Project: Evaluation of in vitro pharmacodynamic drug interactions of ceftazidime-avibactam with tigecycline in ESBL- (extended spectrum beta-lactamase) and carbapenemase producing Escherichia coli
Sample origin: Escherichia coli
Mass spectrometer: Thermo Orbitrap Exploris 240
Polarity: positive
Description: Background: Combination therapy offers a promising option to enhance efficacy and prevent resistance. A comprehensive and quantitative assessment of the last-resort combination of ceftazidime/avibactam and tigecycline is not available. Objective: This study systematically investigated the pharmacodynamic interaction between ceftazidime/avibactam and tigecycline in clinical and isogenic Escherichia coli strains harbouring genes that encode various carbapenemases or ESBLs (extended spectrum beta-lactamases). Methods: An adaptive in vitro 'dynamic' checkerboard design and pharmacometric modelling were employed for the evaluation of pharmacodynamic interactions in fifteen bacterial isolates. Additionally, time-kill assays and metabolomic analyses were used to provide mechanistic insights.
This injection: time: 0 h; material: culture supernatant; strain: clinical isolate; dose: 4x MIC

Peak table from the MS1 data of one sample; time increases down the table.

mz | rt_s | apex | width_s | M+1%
402.223 | 52 | 7.0e5 | 4 | -
417.217 | 52 | 6.4e5 | 8 | -
472.285 | 52 | 6.0e5 | 5 | -
332.160 | 52 | 5.9e5 | 9 | -
553.801 | 52 | 9.9e5 | 7 | 61
511.287 | 52 | 9.2e5 | 6 | -
365.157 | 52 | 5.9e5 | 8 | -
303.214 | 53 | 1.2e6 | 8 | -
376.255 | 53 | 7.3e5 | 7 | -
349.183 | 53 | 6.8e5 | 7 | -
571.417 | 53 | 6.2e5 | 5 | -
118.086 | 54 | 4.2e6 | 20 | -
227.139 | 54 | 2.9e6 | 15 | -
374.228 | 54 | 2.0e6 | 17 | 23
195.123 | 54 | 1.8e6 | 11 | -
261.131 | 54 | 1.4e6 | 7 | -
305.157 | 54 | 1.0e6 | 7 | -
277.105 | 54 | 9.6e5 | 6 | -
321.131 | 54 | 7.3e5 | 6 | -
397.244 | 54 | 5.9e5 | 13 | -
275.208 | 55 | 6.9e6 | 8 | 13
497.271 | 55 | 3.0e6 | 7 | 26
411.260 | 55 | 2.1e6 | 14 | 20
479.263 | 55 | 1.3e6 | 10 | 26
527.282 | 55 | 9.9e5 | 9 | 28
464.292 | 55 | 5.9e5 | 8 | -
657.417 | 55 | 5.7e5 | 10 | -
332.218 | 56 | 5.1e6 | 20 | 18
415.255 | 56 | 4.2e6 | 13 | 24
364.184 | 56 | 1.0e6 | 7 | -
440.250 | 56 | 1.0e6 | 10 | -
378.213 | 56 | 7.7e5 | 16 | -
519.254 | 56 | 6.6e5 | 6 | -
479.297 | 57 | 1.9e6 | 15 | -
270.192 | 57 | 1.7e6 | 16 | -
261.123 | 57 | 1.7e6 | 18 | 18
371.229 | 57 | 1.2e6 | 16 | 20
261.127 | 57 | 1.0e6 | 12 | -
360.159 | 57 | 1.0e6 | 7 | -
321.181 | 57 | 9.9e5 | 8 | -
328.187 | 57 | 8.3e5 | 7 | -
243.149 | 57 | 7.0e5 | 8 | -
376.186 | 58 | 2.9e6 | 8 | 27
255.170 | 58 | 2.8e6 | 12 | -
374.174 | 58 | 2.4e6 | 12 | -
485.260 | 58 | 2.4e6 | 5 | -
463.289 | 58 | 2.1e6 | 10 | -
584.328 | 58 | 1.8e6 | 5 | 35
259.165 | 58 | 1.5e6 | 7 | -
340.187 | 58 | 1.5e6 | 6 | -
225.123 | 58 | 7.4e5 | 20 | -
244.137 | 58 | 6.2e5 | 7 | -
449.273 | 59 | 7.3e5 | 11 | -
600.396 | 59 | 6.4e5 | 11 | -
343.235 | 59 | 5.8e5 | 12 | -
441.234 | 59 | 5.7e5 | 15 | -
366.236 | 60 | 5.9e6 | 11 | 17
181.097 | 60 | 3.9e6 | 9 | 11
586.380 | 60 | 3.6e6 | 8 | 39
683.469 | 60 | 3.5e6 | 5 | 38
382.210 | 60 | 3.1e6 | 14 | 24
471.245 | 60 | 2.9e6 | 7 | 21
199.180 | 60 | 2.9e6 | 7 | 11
376.223 | 60 | 2.6e6 | 7 | 23
414.279 | 60 | 1.8e6 | 6 | -
588.342 | 60 | 1.5e6 | 5 | 30
709.483 | 60 | 1.4e6 | 7 | 41
316.129 | 60 | 1.4e6 | 7 | -
213.123 | 60 | 1.3e6 | 18 | -
707.467 | 60 | 1.3e6 | 6 | 33
385.197 | 60 | 1.2e6 | 6 | -
380.194 | 60 | 1.2e6 | 9 | -
295.111 | 60 | 1.2e6 | 6 | -
247.111 | 60 | 1.1e6 | 13 | -
185.165 | 60 | 1.1e6 | 13 | -
360.192 | 60 | 1.1e6 | 20 | -
428.295 | 60 | 1.1e6 | 6 | -
780.522 | 60 | 1.1e6 | 5 | -
412.223 | 60 | 1.0e6 | 7 | -
445.302 | 60 | 8.7e5 | 6 | -
151.123 | 60 | 8.6e5 | 14 | -
477.247 | 60 | 8.4e5 | 7 | -
228.417 | 60 | 7.5e5 | 16 | -
675.464 | 60 | 6.8e5 | 12 | -
172.097 | 60 | 6.8e5 | 37 | -
585.433 | 60 | 6.4e5 | 7 | -
468.245 | 60 | 5.7e5 | 5 | -
588.432 | 61 | 6.5e6 | 6 | 30
669.453 | 61 | 6.0e6 | 7 | 37
510.328 | 61 | 4.0e6 | 7 | 31
199.108 | 61 | 3.8e6 | 24 | 12
489.274 | 61 | 3.6e6 | 6 | 30
657.454 | 61 | 3.4e6 | 14 | 42
289.154 | 61 | 3.3e6 | 11 | 21
330.238 | 61 | 2.9e6 | 6 | 22
360.213 | 61 | 2.8e6 | 15 | 20
364.220 | 61 | 1.4e6 | 15 | 22
505.302 | 61 | 1.4e6 | 6 | -
693.451 | 61 | 1.3e6 | 6 | 30
754.506 | 61 | 1.2e6 | 7 | 44
246.183 | 61 | 1.1e6 | 8 | -
337.223 | 61 | 1.0e6 | 16 | -
622.417 | 61 | 9.8e5 | 5 | -
620.364 | 61 | 9.4e5 | 8 | 31
766.506 | 61 | 8.7e5 | 6 | 47
572.311 | 61 | 7.9e5 | 6 | -
183.113 | 61 | 7.7e5 | 17 | -
586.326 | 61 | 7.5e5 | 6 | -
408.249 | 61 | 7.4e5 | 8 | -
211.108 | 61 | 6.4e5 | 27 | -
740.491 | 61 | 6.3e5 | 6 | -
523.258 | 61 | 6.2e5 | 5 | -
659.433 | 61 | 5.9e5 | 14 | 49
719.469 | 61 | 5.8e5 | 5 | -
659.470 | 62 | 3.9e6 | 13 | 33
655.438 | 62 | 3.3e6 | 7 | 36
318.202 | 62 | 2.6e6 | 14 | 16
350.174 | 62 | 2.3e6 | 16 | 19
394.233 | 62 | 2.2e6 | 10 | 21
461.273 | 62 | 1.7e6 | 13 | 31
572.401 | 62 | 1.5e6 | 17 | 37
366.179 | 62 | 1.2e6 | 17 | -
532.310 | 62 | 1.2e6 | 9 | 31
681.451 | 62 | 1.1e6 | 12 | -
171.149 | 62 | 9.7e5 | 10 | -
641.422 | 62 | 8.5e5 | 8 | 30
548.284 | 62 | 7.0e5 | 9 | -
414.235 | 62 | 6.3e5 | 14 | -
169.097 | 62 | 6.1e5 | 25 | -
329.220 | 62 | 5.9e5 | 12 | -
314.207 | 63 | 4.1e6 | 19 | 17
326.207 | 63 | 3.9e6 | 20 | 19
643.438 | 63 | 3.9e6 | 8 | 36
242.186 | 63 | 3.7e6 | 20 | -
560.401 | 63 | 2.8e6 | 8 | 31
72.081 | 63 | 2.4e6 | 35 | -
199.144 | 63 | 2.3e6 | 19 | 15
350.205 | 63 | 1.8e6 | 14 | 27
354.179 | 63 | 1.5e6 | 14 | -
631.438 | 63 | 1.0e6 | 7 | 40
201.123 | 63 | 9.1e5 | 20 | -
653.421 | 63 | 6.3e5 | 11 | -
354.199 | 64 | 5.9e5 | 12 | -
336.192 | 65 | 1.6e6 | 20 | 16
263.142 | 65 | 1.2e6 | 14 | -
338.205 | 65 | 2.5e6 | 12 | -
544.370 | 65 | 8.2e5 | 12 | 29
173.128 | 66 | 6.1e5 | 20 | -
150.058 | 68 | 2.5e6 | 42 | -
155.081 | 71 | 1.7e6 | 21 | 10
154.086 | 72 | 2.3e6 | 10 | -
90.055 | 73 | 2.2e6 | 17 | -
154.086 | 83 | 3.3e6 | 8 | -
594.397 | 84 | 6.3e5 | 33 | -
299.233 | 84 | 6.2e5 | 5 | -
304.300 | 85 | 4.0e6 | 30 | -
354.238 | 85 | 1.1e6 | 5 | 25
347.233 | 85 | 7.0e5 | 5 | -
251.153 | 87 | 1.5e6 | 9 | -
340.223 | 88 | 4.8e6 | 5 | 18
370.270 | 88 | 3.9e6 | 5 | 18
297.217 | 88 | 1.9e6 | 5 | 14
327.191 | 89 | 1.1e6 | 5 | 11
432.280 | 89 | 7.1e5 | 6 | 26
476.306 | 89 | 6.0e5 | 6 | 29
400.280 | 89 | 5.9e5 | 5 | -
283.175 | 90 | 1.6e6 | 7 | 15
300.201 | 90 | 1.2e6 | 6 | 12
344.228 | 90 | 9.5e5 | 7 | 18
388.254 | 90 | 9.1e5 | 6 | -
359.217 | 90 | 7.8e5 | 5 | -
282.181 | 90 | 1.8e6 | 5 | -
305.157 | 90 | 8.5e5 | 7 | 19
321.131 | 90 | 7.5e5 | 6 | -
365.157 | 90 | 5.8e5 | 6 | -
154.086 | 91 | 4.8e6 | 9 | 8
356.254 | 91 | 3.8e6 | 4 | -
195.113 | 91 | 2.2e6 | 5 | -
467.322 | 91 | 2.2e6 | 5 | 24
301.212 | 91 | 2.1e6 | 6 | -
261.131 | 91 | 2.1e6 | 5 | -
277.104 | 91 | 1.8e6 | 5 | -
365.186 | 91 | 1.6e6 | 5 | -
305.303 | 91 | 8.5e5 | 30 | -
252.147 | 91 | 7.9e5 | 24 | -
256.176 | 91 | 5.8e5 | 6 | -
331.201 | 92 | 6.1e6 | 4 | 17
144.102 | 92 | 4.4e6 | 4 | -
287.196 | 92 | 3.3e6 | 5 | 16
325.175 | 92 | 2.3e6 | 4 | -
268.165 | 92 | 1.4e6 | 3 | -
386.265 | 92 | 1.3e6 | 5 | -
349.212 | 92 | 1.3e6 | 4 | -
112.112 | 92 | 1.2e6 | 4 | -
335.196 | 92 | 9.6e5 | 5 | -
102.055 | 92 | 8.5e5 | 17 | -
357.202 | 92 | 8.2e5 | 4 | -
324.192 | 92 | 7.0e5 | 6 | -
483.327 | 92 | 6.6e5 | 4 | -
317.185 | 92 | 6.5e5 | 7 | -
